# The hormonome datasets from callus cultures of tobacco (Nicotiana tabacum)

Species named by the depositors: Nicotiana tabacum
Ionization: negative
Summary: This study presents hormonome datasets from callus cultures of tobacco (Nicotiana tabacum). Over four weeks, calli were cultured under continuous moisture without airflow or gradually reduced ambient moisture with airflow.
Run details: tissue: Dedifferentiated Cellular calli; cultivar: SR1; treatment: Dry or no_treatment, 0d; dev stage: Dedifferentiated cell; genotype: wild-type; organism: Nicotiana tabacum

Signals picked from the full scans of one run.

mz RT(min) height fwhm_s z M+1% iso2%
291.099 6.74 7.5e4 4 - - -
289.103 6.75 8.0e3 4 - - -
291.181 6.76 1.5e4 5 - - -
289.039 6.77 2.9e3 6 - - -
289.120 6.85 3.6e4 5 - - -
291.096 6.88 7.5e5 4 - - -
289.002 6.89 6.1e3 4 - - -
289.112 6.89 3.8e3 5 - - -
289.075 6.90 2.4e4 5 - - -
289.157 6.92 4.0e3 5 - - -
289.104 6.93 6.3e3 5 - - -
291.108 6.93 4.2e4 4 - - -
291.135 6.94 7.5e4 4 - - -
291.145 6.94 4.0e4 6 - - -
289.038 6.99 1.9e3 5 - - -
291.160 7.02 1.8e3 9 - - -
291.072 7.07 3.4e3 6 - - -
289.075 7.07 4.6e4 4 - - -
291.135 7.11 2.2e5 5 - - -
289.093 7.13 2.5e4 9 - - -
291.145 7.14 8.5e4 5 - - -
291.099 7.15 1.2e5 4 - - -
291.091 7.17 1.5e5 6 - - -
289.166 7.18 1.9e5 6 - - -
289.149 7.21 1.6e3 2 - - -
289.048 7.28 1.7e3 7 - - -
291.159 7.28 1.6e3 9 - - -
291.099 7.31 1.2e5 5 - - -
289.102 7.33 9.7e3 5 - - -
291.181 7.34 5.3e3 5 - - -
291.008 7.34 1.2e3 3 - - -
289.083 7.36 2.2e5 4 - - -
291.053 7.36 4.5e3 5 - - -
291.127 7.37 7.5e3 5 - - -
289.120 7.38 1.9e5 4 - - -
289.093 7.38 7.2e4 5 - - -
291.072 7.41 2.6e3 4 - - -
289.036 7.41 2.3e3 5 - - -
290.988 7.44 1.6e3 5 - - -
291.091 7.46 1.0e5 4 - - -
289.166 7.48 2.5e5 4 - - -
289.129 7.48 2.7e5 5 - - -
291.145 7.49 9.6e4 3 - - -
137.052 7.53 8.3e3 4 - - -
137.061 7.53 5.6e3 6 - - -
141.050 7.53 5.3e3 2 - - -
141.017 7.54 3.4e4 16 - - -
140.986 7.54 2.9e4 4 - - -
141.056 7.54 2.3e4 8 - - -
137.049 7.55 1.1e4 4 - - -
136.999 7.57 1.7e3 13 - - -
141.092 7.57 1.0e4 7 - - -
136.991 7.58 2.1e3 5 - - -
137.036 7.59 2.8e3 13 - - -
136.991 7.62 2.3e3 21 - - -
137.004 7.65 1.7e3 11 - - -
140.986 7.67 2.9e4 6 - - -
137.020 7.67 5.9e4 5 - - -
140.986 7.70 2.5e4 9 - - -
137.044 7.70 1.5e3 4 - - -
141.031 7.71 3.8e3 19 - - -
140.997 7.82 9.5e2 4 - - -
137.061 7.83 3.8e3 3 - - -
141.031 7.84 3.4e3 7 - - -
137.004 7.86 1.0e3 5 - - -
137.097 7.86 7.3e2 5 - - -
140.986 7.87 2.6e4 9 - - -
141.092 7.88 1.5e4 8 - - -
137.020 7.88 3.9e3 3 - - -
137.061 7.89 1.3e4 6 - - -
141.043 7.96 1.6e3 3 - - -
137.004 7.96 1.2e3 7 - - -
136.974 7.97 1.4e3 4 - - -
137.020 7.99 2.6e3 3 - - -
141.043 7.99 4.9e3 3 - - -
137.019 8.03 3.1e3 4 - - -
141.050 8.03 1.2e6 6 - - -
137.061 8.04 4.8e3 6 - - -
137.018 8.05 6.0e3 4 - - -
137.010 8.06 3.4e3 2 - - -
137.042 8.06 3.2e3 2 - - -
137.024 8.11 2.1e6 7 - - -
140.986 8.11 7.7e3 2 - - -
137.012 8.13 3.0e3 4 - - -
137.006 8.16 2.0e3 4 - - -
137.042 8.16 1.8e3 5 - - -
140.986 8.17 1.5e4 4 - - -
137.044 8.18 2.8e3 3 - - -
137.035 8.19 1.9e3 3 - - -
136.999 8.19 8.4e2 3 - - -
141.046 8.22 1.0e3 3 - - -
136.992 8.24 2.5e3 7 - - -
137.061 8.25 3.8e3 16 - - -
140.986 8.26 3.0e4 5 - - -
137.036 8.26 2.6e3 4 - - -
137.097 8.28 1.0e4 5 - - -
141.046 8.28 1.3e3 13 - - -
141.092 8.31 1.3e4 10 - - -
137.036 8.31 2.4e3 13 - - -
141.056 8.36 1.2e4 17 - - -
